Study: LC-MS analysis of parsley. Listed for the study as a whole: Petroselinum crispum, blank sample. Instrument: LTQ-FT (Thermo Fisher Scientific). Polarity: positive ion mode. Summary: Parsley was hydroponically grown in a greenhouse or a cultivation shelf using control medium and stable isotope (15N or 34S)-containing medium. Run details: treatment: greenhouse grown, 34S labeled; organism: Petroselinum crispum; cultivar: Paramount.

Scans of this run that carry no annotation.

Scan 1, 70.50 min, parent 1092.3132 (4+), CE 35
<peaks>
929.3306, 36
1022.0261, 33
1058.6490, 100
1105.2837, 35
1142.8442, 40
1192.0044, 32
1221.0322, 34
1362.6100, 27
1392.9548, 31
1411.3090, 26
</peaks>

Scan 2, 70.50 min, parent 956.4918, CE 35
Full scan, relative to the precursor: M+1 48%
<peaks>
672.3881, 5
706.3788, 9
777.3533, 6
794.4672, 22
795.3914, 100
819.4998, 4
903.4399, 5
921.4825, 8
</peaks>

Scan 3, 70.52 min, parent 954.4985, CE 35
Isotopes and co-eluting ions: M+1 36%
<peaks>
671.3614, 5
703.5034, 10
774.4011, 6
792.3720, 100
816.4459, 4
900.5270, 4
918.3091, 4
</peaks>

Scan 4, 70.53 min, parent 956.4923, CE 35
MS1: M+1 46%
<peaks>
672.4578, 5
705.4937, 4
706.4975, 8
777.4103, 7
794.5799, 23
795.4433, 100
819.4439, 3
903.4329, 5
921.4666, 7
</peaks>

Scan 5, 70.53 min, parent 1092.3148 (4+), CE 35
<peaks>
929.3519, 25
1058.7168, 100
1104.9540, 30
1142.9788, 54
1192.1733, 24
1313.4438, 38
1336.1547, 26
1362.4917, 58
1392.6000, 37
1411.4050, 28
</peaks>

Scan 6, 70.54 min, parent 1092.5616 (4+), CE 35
<peaks>
1058.8889, 100
1105.3586, 43
1143.2405, 59
1191.9600, 79
1221.4966, 39
1313.7864, 73
1362.3965, 100
1393.3593, 28
1411.7225, 26
1714.2711, 35
</peaks>

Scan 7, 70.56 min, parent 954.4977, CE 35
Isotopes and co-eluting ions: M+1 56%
<peaks>
671.3547, 6
703.3714, 12
774.4177, 7
792.2961, 100
900.3403, 6
918.5020, 6
</peaks>

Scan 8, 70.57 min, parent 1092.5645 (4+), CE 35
<peaks>
1022.1436, 27
1058.8979, 100
1105.5339, 37
1142.9644, 31
1192.2639, 21
1221.1599, 27
1313.3560, 31
1362.5123, 89
1392.6075, 22
1411.5229, 38
</peaks>

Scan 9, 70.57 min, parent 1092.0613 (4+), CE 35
<peaks>
929.3182, 100
1045.2981, 25
1058.8729, 84
1143.0824, 19
1313.5493, 20
1357.2633, 23
1384.2240, 29
1392.8145, 19
1411.3832, 38
1715.1327, 19
</peaks>

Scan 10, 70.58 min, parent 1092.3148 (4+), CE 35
<peaks>
929.4282, 40
1058.8461, 100
1105.1622, 49
1142.6982, 62
1215.1577, 44
1220.8420, 33
1362.2915, 68
1392.7529, 66
1411.7665, 44
1572.4037, 36
</peaks>

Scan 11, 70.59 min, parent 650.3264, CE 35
<peaks>
225.1768, 9
329.0005, 9
341.1453, 15
375.2008, 76
418.1022, 14
504.2253, 8
520.6689, 7
521.3514, 100
575.4080, 12
632.3521, 6
</peaks>

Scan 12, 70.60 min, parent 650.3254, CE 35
<peaks>
225.0005, 11
329.2480, 10
341.1160, 17
374.6710, 13
375.3536, 81
401.2232, 7
418.0691, 18
520.6652, 16
521.3335, 100
575.2908, 14
</peaks>

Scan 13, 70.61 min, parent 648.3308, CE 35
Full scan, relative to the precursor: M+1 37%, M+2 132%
<peaks>
223.1780, 10
327.0226, 15
340.9841, 12
373.1836, 81
399.3922, 7
416.3199, 21
501.2724, 11
519.1451, 100
573.1967, 21
630.3432, 9
</peaks>

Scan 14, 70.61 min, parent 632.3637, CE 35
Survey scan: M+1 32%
<peaks>
209.7808, 4
241.2098, 4
261.9082, 3
417.3265, 18
435.3067, 100
543.4053, 6
578.7584, 18
579.4173, 79
588.5622, 4
596.6096, 8
</peaks>

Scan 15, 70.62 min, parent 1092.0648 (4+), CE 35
<peaks>
709.4571, 29
810.4742, 24
929.3950, 100
971.1115, 22
1016.5295, 33
1058.6619, 39
1143.1725, 40
1220.9167, 33
1313.2184, 49
1392.7184, 27
</peaks>

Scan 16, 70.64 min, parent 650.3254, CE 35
<peaks>
225.1021, 8
329.0277, 15
341.2548, 13
375.2165, 81
418.3045, 18
504.2942, 9
520.5594, 12
521.2444, 100
575.4066, 17
632.4926, 8
</peaks>

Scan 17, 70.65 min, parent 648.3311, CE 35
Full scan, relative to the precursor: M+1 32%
<peaks>
191.1549, 8
223.1629, 7
327.0221, 13
341.3102, 12
373.2516, 64
399.2678, 11
416.2977, 18
501.2816, 9
519.2033, 100
573.3632, 12
</peaks>

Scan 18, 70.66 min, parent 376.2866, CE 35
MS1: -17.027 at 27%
<peaks>
153.1101, 18
261.1466, 35
272.3104, 17
312.0922, 18
330.3831, 35
332.1660, 15
334.1487, 17
358.2330, 100
358.9455, 63
367.2586, 20
</peaks>

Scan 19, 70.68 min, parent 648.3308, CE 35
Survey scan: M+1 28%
<peaks>
222.9701, 10
277.1612, 7
327.1627, 13
341.3888, 20
373.2505, 82
399.1204, 10
416.0630, 22
519.2484, 100
573.4094, 6
630.1020, 7
</peaks>

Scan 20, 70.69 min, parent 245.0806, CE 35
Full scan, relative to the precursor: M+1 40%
<peaks>
188.9654, 100
207.0015, 3
</peaks>

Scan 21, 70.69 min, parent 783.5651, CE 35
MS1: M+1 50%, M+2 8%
<peaks>
272.1252, 39
380.3548, 39
404.2530, 69
449.0262, 32
518.3572, 55
553.6622, 76
580.6087, 40
622.8232, 31
708.1978, 56
766.5384, 100
</peaks>

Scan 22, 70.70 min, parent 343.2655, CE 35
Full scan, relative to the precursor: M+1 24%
<peaks>
282.2558, 3
314.3910, 15
325.2267, 100
</peaks>

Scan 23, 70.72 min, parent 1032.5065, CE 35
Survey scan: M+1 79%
<peaks>
705.5298, 4
722.5264, 3
723.3080, 41
795.5007, 3
852.3578, 13
870.3181, 100
885.3621, 7
1014.3766, 7
</peaks>

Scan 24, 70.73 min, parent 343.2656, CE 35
<peaks>
307.2611, 5
314.3621, 23
315.3856, 7
325.2522, 100
</peaks>

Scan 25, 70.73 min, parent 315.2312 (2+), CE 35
<peaks>
173.1968, 7
209.1874, 6
225.4108, 6
255.1497, 16
265.2490, 28
269.2042, 8
283.1795, 100
286.3719, 15
296.5335, 30
297.2178, 44
</peaks>

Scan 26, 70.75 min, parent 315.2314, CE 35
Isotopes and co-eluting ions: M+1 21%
<peaks>
173.1447, 6
209.0877, 5
225.2115, 6
255.2359, 15
265.1472, 32
269.0558, 5
283.2522, 100
286.3096, 17
287.3347, 4
297.2371, 51
</peaks>

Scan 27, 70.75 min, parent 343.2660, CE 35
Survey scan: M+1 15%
<peaks>
314.3730, 16
325.1212, 100
</peaks>

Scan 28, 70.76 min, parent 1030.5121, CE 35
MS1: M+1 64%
<peaks>
705.4965, 6
723.3589, 53
795.3591, 3
852.3168, 21
869.9124, 19
870.5194, 100
885.3273, 8
1014.3894, 10
</peaks>

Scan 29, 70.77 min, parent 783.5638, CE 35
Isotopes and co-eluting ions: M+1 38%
<peaks>
352.1696, 36
404.2864, 32
504.5905, 47
520.0858, 38
521.4691, 31
538.1249, 26
651.2082, 28
652.2454, 98
731.2775, 25
765.9516, 100
</peaks>

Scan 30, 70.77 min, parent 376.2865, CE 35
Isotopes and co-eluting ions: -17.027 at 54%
<peaks>
123.0655, 17
183.0994, 11
194.0947, 12
308.9626, 16
313.3398, 20
326.9938, 12
341.2097, 13
353.0979, 14
358.1197, 100
358.9841, 48
</peaks>

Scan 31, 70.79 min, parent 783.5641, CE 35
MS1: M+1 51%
<peaks>
271.0408, 34
403.3130, 68
409.0977, 29
455.1766, 27
503.2408, 38
625.6425, 19
633.2355, 29
651.3364, 37
739.4152, 21
765.2000, 100
</peaks>

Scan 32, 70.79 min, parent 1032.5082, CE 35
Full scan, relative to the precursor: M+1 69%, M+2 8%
<peaks>
705.4542, 4
723.4472, 48
852.4032, 20
870.3361, 100
885.2709, 7
1014.3219, 5
</peaks>

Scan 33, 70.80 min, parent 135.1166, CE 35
<peaks>
92.9349, 31
106.9987, 100
118.9314, 12
</peaks>

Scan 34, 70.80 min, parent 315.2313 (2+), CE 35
<peaks>
173.1568, 8
225.1930, 5
255.3076, 12
265.2191, 38
269.1186, 9
283.2006, 100
286.3633, 11
287.2518, 6
296.4753, 28
297.3195, 45
</peaks>

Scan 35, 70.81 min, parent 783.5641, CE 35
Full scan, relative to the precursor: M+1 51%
<peaks>
288.1107, 40
500.0394, 35
504.4631, 100
521.4221, 39
577.2126, 45
622.6191, 48
652.3212, 48
719.6246, 57
729.9479, 44
766.3803, 32
</peaks>

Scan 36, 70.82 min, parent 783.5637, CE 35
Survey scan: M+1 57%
<peaks>
271.1188, 39
329.1422, 24
403.3105, 72
453.4473, 26
503.4529, 75
533.7914, 25
609.3152, 25
612.3122, 21
621.3938, 50
651.1993, 100
</peaks>

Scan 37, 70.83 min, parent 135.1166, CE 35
<peaks>
92.9247, 29
106.9620, 100
118.9689, 11
</peaks>

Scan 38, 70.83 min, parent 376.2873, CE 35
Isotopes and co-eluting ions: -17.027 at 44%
<peaks>
122.8942, 21
169.0435, 42
213.9586, 32
229.0886, 28
280.0977, 33
304.8030, 23
313.1026, 52
326.9904, 49
335.1509, 100
359.1460, 68
</peaks>

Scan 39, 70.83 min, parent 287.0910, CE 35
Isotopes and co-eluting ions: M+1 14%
<peaks>
203.0027, 100
268.2765, 3
269.2218, 3
</peaks>

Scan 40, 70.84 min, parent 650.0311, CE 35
<peaks>
245.1999, 17
341.2151, 17
375.2076, 48
437.3083, 27
446.1806, 17
453.2853, 30
520.3439, 25
521.1481, 100
574.3376, 20
617.4129, 17
</peaks>

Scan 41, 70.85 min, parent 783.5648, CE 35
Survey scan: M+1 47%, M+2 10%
<peaks>
271.0546, 18
313.1087, 17
375.2487, 18
403.1932, 27
518.9778, 21
521.4012, 18
560.9713, 16
621.4914, 26
651.0876, 100
765.3045, 62
</peaks>

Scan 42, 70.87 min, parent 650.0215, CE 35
<peaks>
373.1281, 22
374.2988, 24
375.2440, 51
437.1864, 100
438.2452, 19
441.0383, 17
453.3888, 44
521.2253, 90
631.1248, 36
632.2436, 23
</peaks>

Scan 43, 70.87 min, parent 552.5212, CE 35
<peaks>
389.3413, 4
405.2627, 100
422.9547, 16
477.1606, 13
534.3410, 14
535.2231, 4
</peaks>

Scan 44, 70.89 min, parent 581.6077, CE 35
<peaks>
243.1099, 22
287.3169, 29
422.9598, 24
490.5295, 35
509.3862, 20
524.4312, 23
536.2478, 22
537.5765, 26
563.2996, 100
564.2232, 31
</peaks>

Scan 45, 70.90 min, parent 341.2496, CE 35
<peaks>
134.9812, 3
247.1897, 6
305.1823, 3
312.2922, 3
313.2556, 4
323.2007, 100
</peaks>

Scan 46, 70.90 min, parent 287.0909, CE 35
<peaks>
203.0172, 100
</peaks>

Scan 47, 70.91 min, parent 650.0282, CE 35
<peaks>
375.1240, 47
437.2385, 100
438.2801, 30
453.1456, 95
476.1120, 30
520.6277, 38
521.3863, 32
613.0995, 43
631.1586, 61
631.9924, 40
</peaks>

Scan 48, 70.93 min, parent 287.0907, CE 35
<peaks>
203.0092, 100
</peaks>

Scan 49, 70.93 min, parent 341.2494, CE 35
<peaks>
120.9415, 3
247.2786, 3
305.2339, 5
323.1949, 100
</peaks>

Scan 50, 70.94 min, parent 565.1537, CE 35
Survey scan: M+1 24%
<peaks>
271.0802, 100
400.3295, 7
403.0684, 3
433.0239, 43
546.3411, 5
547.2408, 3
</peaks>

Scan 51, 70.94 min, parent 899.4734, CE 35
<peaks>
614.4145, 6
648.5273, 20
719.3426, 14
736.7769, 8
737.4011, 100
761.3024, 6
845.4570, 7
863.5118, 6
881.0855, 4
</peaks>

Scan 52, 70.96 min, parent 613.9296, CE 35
<peaks>
471.1662, 22
521.8760, 23
533.4464, 29
537.5844, 26
541.3634, 20
553.3428, 19
581.3965, 35
595.1692, 100
596.3404, 23
604.6405, 27
</peaks>

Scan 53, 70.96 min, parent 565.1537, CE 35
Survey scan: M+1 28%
<peaks>
271.0057, 100
400.2147, 5
401.2733, 3
433.1041, 44
546.5191, 6
</peaks>

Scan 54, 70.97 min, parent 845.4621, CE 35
<peaks>
560.4939, 5
594.4145, 21
648.3641, 4
665.3185, 6
683.3333, 100
791.4352, 6
809.5672, 5
827.1601, 3
</peaks>

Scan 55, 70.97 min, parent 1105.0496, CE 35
<peaks>
631.1753, 20
792.6902, 16
795.7044, 15
923.6304, 30
941.3624, 26
942.5767, 100
984.1173, 15
1053.8928, 15
1068.3091, 16
1087.1874, 15
</peaks>

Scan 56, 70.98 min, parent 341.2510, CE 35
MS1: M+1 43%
<peaks>
109.0566, 3
305.3006, 5
323.2546, 100
</peaks>

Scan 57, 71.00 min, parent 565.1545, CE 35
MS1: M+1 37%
<peaks>
271.1178, 100
400.3226, 8
433.1045, 37
546.3826, 6
</peaks>

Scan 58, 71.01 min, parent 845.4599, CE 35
<peaks>
560.4376, 8
562.4658, 4
594.4376, 26
665.4023, 10
683.2094, 100
683.8591, 3
707.5157, 4
756.4868, 5
791.4557, 5
827.2814, 7
</peaks>

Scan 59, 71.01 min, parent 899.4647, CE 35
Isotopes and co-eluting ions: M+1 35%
<peaks>
614.2117, 9
648.4670, 15
719.2526, 8
737.3060, 100
761.4812, 4
779.4296, 3
845.5031, 5
</peaks>

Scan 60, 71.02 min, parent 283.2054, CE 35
<peaks>
133.0426, 12
173.1817, 18
177.1101, 11
209.0885, 13
223.1630, 18
225.1252, 22
237.0435, 69
241.2613, 13
255.1825, 20
265.1335, 100
</peaks>

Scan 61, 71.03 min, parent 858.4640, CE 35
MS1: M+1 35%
<peaks>
339.0708, 37
502.1653, 29
628.1645, 36
650.5660, 48
696.0366, 100
775.4693, 32
781.9517, 68
798.0623, 27
814.5064, 47
840.5512, 42
</peaks>

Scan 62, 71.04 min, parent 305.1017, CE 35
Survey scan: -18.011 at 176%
<peaks>
202.9958, 100
287.1618, 3
</peaks>

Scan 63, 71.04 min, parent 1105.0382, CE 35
<peaks>
697.7158, 48
768.3783, 33
777.4961, 26
793.4635, 25
795.5164, 93
940.5605, 41
941.8048, 100
942.5554, 71
1085.9353, 38
1087.3215, 24
</peaks>

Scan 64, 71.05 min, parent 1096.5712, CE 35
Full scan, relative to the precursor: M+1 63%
<peaks>
683.2166, 4
772.2892, 67
814.0201, 5
862.5125, 5
898.3788, 7
933.5497, 11
934.2538, 100
934.8845, 3
976.4167, 4
1078.2999, 4
</peaks>

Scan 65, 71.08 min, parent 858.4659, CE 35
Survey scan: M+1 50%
<peaks>
345.3451, 84
499.2026, 67
504.2201, 68
538.5032, 56
682.6609, 77
736.7763, 79
804.0565, 70
812.0102, 46
822.2552, 100
840.6191, 74
</peaks>

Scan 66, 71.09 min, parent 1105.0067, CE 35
<peaks>
777.4272, 11
793.5962, 10
794.6875, 20
813.2510, 21
867.5321, 9
906.1875, 14
924.5417, 9
942.3059, 100
957.3845, 18
1086.4580, 8
</peaks>

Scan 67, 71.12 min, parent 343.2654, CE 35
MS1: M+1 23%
<peaks>
307.1914, 3
314.3787, 12
325.1974, 100
</peaks>

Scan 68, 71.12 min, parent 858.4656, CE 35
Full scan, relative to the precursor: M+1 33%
<peaks>
474.3259, 30
678.4330, 35
695.3815, 26
696.4019, 100
724.6130, 33
726.2960, 51
811.9839, 44
826.1319, 31
839.9696, 45
840.7003, 41
</peaks>

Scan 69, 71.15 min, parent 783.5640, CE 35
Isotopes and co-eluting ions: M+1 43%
<peaks>
371.0922, 71
504.5806, 45
580.2957, 46
597.3156, 79
634.2917, 99
640.7245, 51
651.9664, 90
665.9047, 51
754.0364, 70
766.1788, 100
</peaks>

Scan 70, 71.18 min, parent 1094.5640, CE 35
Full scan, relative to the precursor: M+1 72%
<peaks>
683.4647, 3
754.4485, 3
770.4438, 4
771.8217, 15
772.5153, 49
796.4316, 3
880.5890, 6
898.5895, 8
934.3810, 100
1060.2991, 7
</peaks>

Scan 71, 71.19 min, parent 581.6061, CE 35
<peaks>
418.0694, 8
509.3017, 29
521.4684, 9
535.1026, 9
537.5214, 8
545.0179, 7
554.0604, 13
563.4521, 22
564.4254, 15
567.4061, 100
</peaks>

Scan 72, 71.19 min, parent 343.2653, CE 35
<peaks>
307.2389, 3
314.3703, 12
315.3926, 4
325.2530, 100
</peaks>

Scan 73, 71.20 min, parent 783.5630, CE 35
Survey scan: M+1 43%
<peaks>
404.1893, 81
414.3363, 28
513.0103, 32
520.0385, 37
555.3908, 51
622.2453, 72
709.1499, 39
739.8917, 38
748.7697, 30
766.1849, 100
</peaks>

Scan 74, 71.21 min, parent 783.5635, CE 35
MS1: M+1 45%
<peaks>
403.3297, 100
428.3920, 19
445.3117, 26
499.4033, 20
503.4366, 49
519.2613, 55
633.2553, 40
639.2820, 32
651.2620, 72
779.9456, 29
</peaks>

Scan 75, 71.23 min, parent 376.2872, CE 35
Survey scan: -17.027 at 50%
<peaks>
108.9322, 28
124.9938, 39
275.3306, 34
316.0783, 29
331.2431, 36
340.1595, 17
341.2589, 30
349.2835, 21
358.1952, 100
359.1476, 71
</peaks>

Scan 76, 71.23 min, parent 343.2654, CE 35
<peaks>
307.2583, 3
314.3824, 15
325.2583, 100
</peaks>

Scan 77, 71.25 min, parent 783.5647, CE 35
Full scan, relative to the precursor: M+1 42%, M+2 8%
<peaks>
271.0026, 35
403.2217, 100
475.4493, 37
519.0190, 73
521.1392, 24
620.4733, 22
633.3388, 19
649.2877, 45
651.2607, 34
709.3132, 22
</peaks>

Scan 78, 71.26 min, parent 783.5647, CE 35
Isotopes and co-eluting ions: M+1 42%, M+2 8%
<peaks>
271.1651, 25
442.0980, 29
483.2118, 17
503.5312, 18
519.1406, 26
529.0912, 24
634.1134, 36
651.9626, 100
722.8555, 18
731.1380, 17
</peaks>

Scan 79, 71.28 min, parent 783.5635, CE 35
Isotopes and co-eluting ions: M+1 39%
<peaks>
271.1352, 51
403.4131, 50
455.2711, 66
503.4504, 100
619.4299, 60
633.3398, 26
651.3243, 94
655.5820, 33
691.1416, 26
764.8702, 52
</peaks>

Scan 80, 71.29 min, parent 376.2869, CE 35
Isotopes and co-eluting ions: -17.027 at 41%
<peaks>
122.9273, 13
238.2947, 12
299.2959, 14
315.9538, 12
331.1407, 18
332.0984, 14
341.2219, 30
358.1525, 100
359.1180, 45
360.8068, 14
</peaks>

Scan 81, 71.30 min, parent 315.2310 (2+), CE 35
<peaks>
173.1421, 10
223.1687, 6
225.2259, 7
255.2384, 13
265.2927, 27
269.1253, 9
283.1821, 100
286.4102, 18
296.4967, 35
297.2207, 49
</peaks>

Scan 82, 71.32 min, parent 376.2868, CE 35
<peaks>
221.9008, 12
295.2393, 19
308.7678, 17
319.1050, 11
322.2855, 12
341.2310, 22
346.1977, 11
358.0154, 100
359.1576, 46
367.1036, 22
</peaks>

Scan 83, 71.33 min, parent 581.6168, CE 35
<peaks>
417.1964, 8
509.2393, 28
533.9092, 9
536.7355, 9
538.3621, 8
545.1140, 9
554.3452, 11
555.0115, 8
563.2974, 26
567.3337, 100
</peaks>

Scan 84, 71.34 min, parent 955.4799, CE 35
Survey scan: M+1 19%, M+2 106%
<peaks>
672.4096, 11
688.4512, 3
706.3679, 15
777.4224, 13
794.6377, 11
795.3469, 100
903.4318, 5
921.3759, 8
939.3516, 5
</peaks>

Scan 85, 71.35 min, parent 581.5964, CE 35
<peaks>
432.1727, 5
448.9415, 5
508.6503, 12
509.3709, 25
535.3503, 7
537.3130, 5
554.2891, 7
563.5433, 17
564.4577, 7
567.2469, 100
</peaks>

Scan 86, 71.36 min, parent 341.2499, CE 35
<peaks>
323.2085, 100
</peaks>

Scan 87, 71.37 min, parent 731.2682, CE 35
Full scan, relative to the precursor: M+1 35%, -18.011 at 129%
<peaks>
386.4160, 32
450.4739, 30
463.3179, 29
539.1553, 29
555.4903, 37
568.6633, 41
569.4063, 75
592.5750, 44
713.2691, 100
713.8785, 32
</peaks>

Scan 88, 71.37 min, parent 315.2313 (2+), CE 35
<peaks>
203.1326, 8
255.1797, 15
265.1722, 32
269.1619, 10
283.1902, 100
286.4219, 16
287.3741, 10
296.4023, 35
297.2557, 53
300.1876, 9
</peaks>

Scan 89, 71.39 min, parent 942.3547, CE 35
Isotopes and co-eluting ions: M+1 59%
<peaks>
691.5131, 8
724.4894, 7
745.3803, 10
762.3580, 9
779.3821, 20
780.3955, 100
804.3460, 6
853.4337, 12
881.5812, 17
888.4459, 7
</peaks>

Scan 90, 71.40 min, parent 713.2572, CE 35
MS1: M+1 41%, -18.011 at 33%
<peaks>
321.2245, 38
323.1268, 70
340.9475, 24
519.1922, 64
532.4862, 25
600.4313, 100
601.0402, 25
676.8277, 47
694.5509, 25
695.2276, 60
</peaks>

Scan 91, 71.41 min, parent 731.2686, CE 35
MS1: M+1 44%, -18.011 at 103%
<peaks>
308.9717, 57
456.5313, 51
457.1362, 68
562.2199, 53
569.3458, 79
581.3124, 100
621.3359, 98
685.2459, 54
695.1307, 59
712.2832, 75
</peaks>

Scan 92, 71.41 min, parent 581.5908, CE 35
<peaks>
388.9889, 9
391.4271, 9
401.3386, 12
436.0827, 11
449.1859, 12
462.7708, 8
509.3143, 24
563.3397, 46
564.3052, 20
567.3342, 100
</peaks>

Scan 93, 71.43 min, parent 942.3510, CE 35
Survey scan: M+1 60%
<peaks>
467.1656, 6
657.7297, 9
679.8860, 7
763.1727, 6
779.0585, 11
780.4340, 100
868.4033, 8
883.8683, 6
888.8257, 17
896.3765, 6
</peaks>

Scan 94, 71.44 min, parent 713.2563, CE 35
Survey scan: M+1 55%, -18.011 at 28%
<peaks>
291.3459, 48
323.0692, 64
341.2143, 72
500.7853, 40
551.5150, 51
561.3843, 51
600.5092, 72
669.1051, 38
694.2242, 40
695.3342, 100
</peaks>

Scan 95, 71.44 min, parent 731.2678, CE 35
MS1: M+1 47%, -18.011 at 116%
<peaks>
271.0435, 45
433.3617, 40
449.4605, 37
461.4140, 32
497.3586, 33
542.8903, 30
581.2857, 39
650.3873, 29
670.9039, 27
713.4788, 100
</peaks>

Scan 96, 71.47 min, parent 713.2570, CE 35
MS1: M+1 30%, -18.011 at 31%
<peaks>
297.3443, 33
323.0535, 44
341.3612, 50
477.9689, 26
497.5322, 27
519.3257, 34
557.1479, 31
589.1484, 41
600.4147, 79
694.8261, 100
</peaks>

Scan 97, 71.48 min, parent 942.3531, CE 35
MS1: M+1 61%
<peaks>
518.4827, 26
520.2776, 22
618.3895, 24
690.7486, 34
691.4222, 68
764.3111, 28
779.4247, 100
780.3944, 78
803.5131, 17
887.5676, 17
</peaks>

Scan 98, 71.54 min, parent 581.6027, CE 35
<peaks>
337.2998, 14
352.2223, 16
508.9030, 22
509.7424, 13
537.2827, 23
545.0574, 19
563.3018, 100
564.3226, 32
567.1693, 37
567.7930, 20
</peaks>

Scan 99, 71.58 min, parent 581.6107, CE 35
<peaks>
448.9286, 63
450.9328, 46
465.1929, 43
478.9673, 61
493.3378, 55
523.4359, 63
535.2807, 56
537.3306, 60
563.1885, 100
564.3275, 46
</peaks>

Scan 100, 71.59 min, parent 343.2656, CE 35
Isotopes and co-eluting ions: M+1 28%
<peaks>
307.1939, 3
325.2872, 100
</peaks>

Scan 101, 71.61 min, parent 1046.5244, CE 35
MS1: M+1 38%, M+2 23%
<peaks>
310.1504, 28
489.4371, 15
557.4493, 12
737.4003, 11
755.3297, 10
866.3767, 28
884.2566, 100
917.2999, 31
1027.9893, 11
1028.6682, 10
</peaks>

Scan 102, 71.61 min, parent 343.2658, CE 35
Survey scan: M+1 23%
<peaks>
307.2767, 4
325.2826, 100
</peaks>

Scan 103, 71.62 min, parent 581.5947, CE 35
<peaks>
353.0558, 76
463.3532, 43
490.9843, 69
521.4599, 94
537.2400, 42
545.2994, 46
553.3774, 45
563.3574, 100
564.1337, 51
567.4895, 62
</peaks>

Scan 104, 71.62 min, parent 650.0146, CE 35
<peaks>
271.0930, 29
301.1557, 15
425.2299, 100
427.1896, 14
437.2159, 54
453.4302, 51
465.3775, 18
554.9576, 17
630.7535, 15
632.1248, 18
</peaks>

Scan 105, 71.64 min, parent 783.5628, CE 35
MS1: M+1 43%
<peaks>
270.9896, 75
402.1823, 14
403.1788, 88
519.0473, 58
521.4862, 25
551.4956, 19
633.4907, 12
651.0234, 82
697.1926, 25
765.3104, 100
</peaks>

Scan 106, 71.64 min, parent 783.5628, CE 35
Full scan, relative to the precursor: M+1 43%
<peaks>
404.4070, 66
472.4059, 39
520.1949, 100
609.1281, 29
631.9570, 51
635.0187, 78
651.2088, 42
709.0398, 29
738.1882, 46
766.4955, 68
</peaks>

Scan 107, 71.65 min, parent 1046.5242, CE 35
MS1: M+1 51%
<peaks>
310.1731, 55
489.3684, 21
557.3586, 10
755.4022, 17
848.5933, 22
866.2693, 28
884.3158, 100
917.4144, 18
1028.2634, 52
1037.6776, 7
</peaks>

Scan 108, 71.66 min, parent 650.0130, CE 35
<peaks>
303.3295, 41
425.2883, 79
437.1781, 100
438.4879, 44
451.4404, 40
453.3415, 70
465.0978, 90
631.2736, 67
632.5224, 34
633.1641, 45
</peaks>

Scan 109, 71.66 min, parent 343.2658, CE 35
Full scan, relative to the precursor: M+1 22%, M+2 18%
<peaks>
307.2351, 4
314.3550, 14
325.3000, 100
</peaks>

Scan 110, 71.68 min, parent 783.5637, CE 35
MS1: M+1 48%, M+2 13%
<peaks>
271.1424, 29
403.2540, 59
495.4262, 13
503.2475, 14
519.1288, 51
535.2560, 11
567.2514, 10
641.6785, 13
650.9973, 100
764.8752, 25
</peaks>

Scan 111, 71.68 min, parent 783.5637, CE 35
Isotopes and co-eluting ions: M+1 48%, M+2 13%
<peaks>
271.1061, 51
403.0149, 50
404.1798, 62
528.6031, 37
578.7599, 52
622.2322, 31
651.2599, 46
652.3388, 100
723.5096, 36
766.5358, 31
</peaks>

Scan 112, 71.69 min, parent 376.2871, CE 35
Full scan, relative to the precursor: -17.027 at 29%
<peaks>
276.8399, 29
279.2206, 20
317.1295, 46
330.0997, 39
332.1057, 26
334.9048, 37
341.1077, 100
346.2118, 21
358.2266, 51
359.3232, 64
</peaks>

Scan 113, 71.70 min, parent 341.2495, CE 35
<peaks>
247.2975, 4
305.1848, 4
323.2041, 100
</peaks>

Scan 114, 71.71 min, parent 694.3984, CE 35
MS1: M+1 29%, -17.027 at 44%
<peaks>
353.4316, 32
469.5041, 30
482.4666, 36
497.3801, 33
519.9955, 28
533.0213, 25
613.4700, 38
648.3209, 29
675.9615, 64
676.7972, 100
</peaks>

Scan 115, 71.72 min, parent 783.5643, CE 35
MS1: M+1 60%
<peaks>
271.1905, 66
337.2357, 17
403.2435, 91
415.2466, 17
519.2235, 54
523.2299, 17
633.1141, 25
651.1782, 100
723.3171, 19
765.1774, 47
</peaks>

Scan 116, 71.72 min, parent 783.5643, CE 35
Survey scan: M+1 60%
<peaks>
271.0995, 53
327.8681, 60
404.2180, 99
459.2323, 52
520.2664, 67
622.2005, 57
651.4130, 73
652.2131, 94
766.2806, 81
775.2232, 100
</peaks>

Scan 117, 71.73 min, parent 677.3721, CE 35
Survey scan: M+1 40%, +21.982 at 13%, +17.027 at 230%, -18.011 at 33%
<peaks>
246.0426, 49
318.3521, 34
365.8371, 34
423.0211, 45
423.8785, 100
510.1594, 32
515.2470, 60
641.3013, 46
659.2086, 71
659.9059, 39
</peaks>

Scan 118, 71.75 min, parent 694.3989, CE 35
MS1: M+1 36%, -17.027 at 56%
<peaks>
243.0786, 25
335.2747, 40
353.1802, 63
454.3048, 34
481.1401, 49
497.3205, 100
562.2053, 22
659.1516, 51
676.2906, 54
682.4097, 35
</peaks>
